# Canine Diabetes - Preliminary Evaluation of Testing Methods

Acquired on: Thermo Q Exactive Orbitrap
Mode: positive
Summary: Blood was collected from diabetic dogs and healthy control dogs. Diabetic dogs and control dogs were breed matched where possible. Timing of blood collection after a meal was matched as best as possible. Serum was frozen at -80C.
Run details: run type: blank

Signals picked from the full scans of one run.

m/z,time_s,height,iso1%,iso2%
139.0516,521,4.8e5,-,-
82.5371,521,4.6e5,-,-
212.1403,521,2.3e5,-,-
83.5168,522,2.4e5,-,-
79.0178,522,3.4e5,-,-
90.5067,522,2.2e5,-,-
73.5316,522,1.5e5,-,-
91.5044,522,8.4e4,-,-
74.0600,523,4.8e5,-,-
221.6086,523,3.3e5,27,-
385.2187,523,8.9e4,-,-
201.0957,523,1.7e5,19,-
77.9985,523,1.8e5,-,-
167.1062,523,7.8e4,-,-
79.0177,524,3.2e5,-,-
73.5316,524,1.4e5,-,-
83.5168,525,2.5e5,-,-
167.5570,525,1.1e5,-,-
91.5044,525,8.8e4,-,-
238.1137,525,1.0e5,-,-
89.0080,525,7.1e4,-,-
154.9898,525,5.0e5,-,-
77.9985,525,1.7e5,-,-
82.5184,525,8.6e4,-,-
101.9252,525,7.0e4,-,-
247.0844,526,1.1e5,-,-
91.5044,526,8.6e4,-,-
150.0558,526,7.2e4,-,-
147.0435,526,7.1e4,-,-
145.1220,526,6.9e4,-,-
142.1224,526,1.9e5,-,-
89.0597,526,3.5e5,-,-
84.0637,526,3.1e5,-,-
208.1901,526,2.9e5,15,-
113.0354,526,1.8e5,-,-
142.5716,526,1.2e5,-,-
194.1746,526,9.4e4,-,-
121.5566,527,1.8e5,-,-
130.0859,527,1.5e5,-,-
217.1330,527,1.1e5,-,-
130.5619,527,2.2e5,-,-
101.0960,527,8.4e4,-,-
79.0178,527,3.4e5,-,-
91.5237,527,1.5e5,-,-
91.5043,527,9.0e4,-,-
187.1185,527,7.9e4,-,-
82.5183,527,6.9e4,-,-
83.5168,527,2.5e5,-,-
95.0437,527,2.4e5,-,-
73.5316,527,1.4e5,-,-
112.5196,528,1.1e5,-,-
90.0086,528,1.2e5,-,-
90.5067,528,2.1e5,-,-
91.5044,528,9.2e4,-,-
140.0541,528,1.4e5,-,-
130.1223,528,6.6e4,-,-
91.5043,529,9.6e4,-,-
82.5183,529,8.3e4,-,-
88.0756,529,2.7e5,-,-
77.9985,529,1.7e5,-,-
90.5500,530,6.9e4,-,-
79.0178,530,3.2e5,-,-
91.5044,530,8.2e4,-,-
88.0756,531,2.7e5,-,-
83.5168,531,2.6e5,-,-
77.9985,531,1.6e5,-,-
197.1146,531,1.1e5,-,-
363.2367,531,7.3e4,-,-
91.5044,531,9.3e4,-,-
95.0438,532,2.5e5,-,-
88.5089,532,1.1e5,-,-
146.4992,532,9.9e4,-,-
79.0177,532,3.3e5,-,-
179.0632,532,2.2e5,-,-
95.0438,532,2.8e5,-,-
245.1376,533,2.1e5,-,-
90.5067,533,2.0e5,-,-
171.5644,533,1.4e5,-,-
101.9248,534,7.8e4,-,-
90.5067,534,2.2e5,-,-
102.1414,534,1.0e5,-,-
88.0756,534,2.5e5,-,-
89.0080,534,6.8e4,-,-
83.5168,535,2.5e5,-,-
99.0138,535,3.0e5,-,-
169.0568,535,9.9e4,28,-
79.0178,535,3.1e5,-,-
77.9985,535,1.5e5,-,-
150.1275,535,7.2e4,-,-
102.0064,535,3.0e5,-,-
90.5067,535,2.2e5,-,-
234.1329,535,1.4e5,-,-
345.2265,535,9.3e4,15,-
217.1065,535,4.1e5,12,-
201.0955,535,1.1e5,24,-
257.1351,535,7.8e4,-,-
271.1146,535,7.1e4,-,-
363.2365,536,1.9e5,19,-
221.6086,536,9.1e4,31,-
177.1634,536,9.5e4,-,-
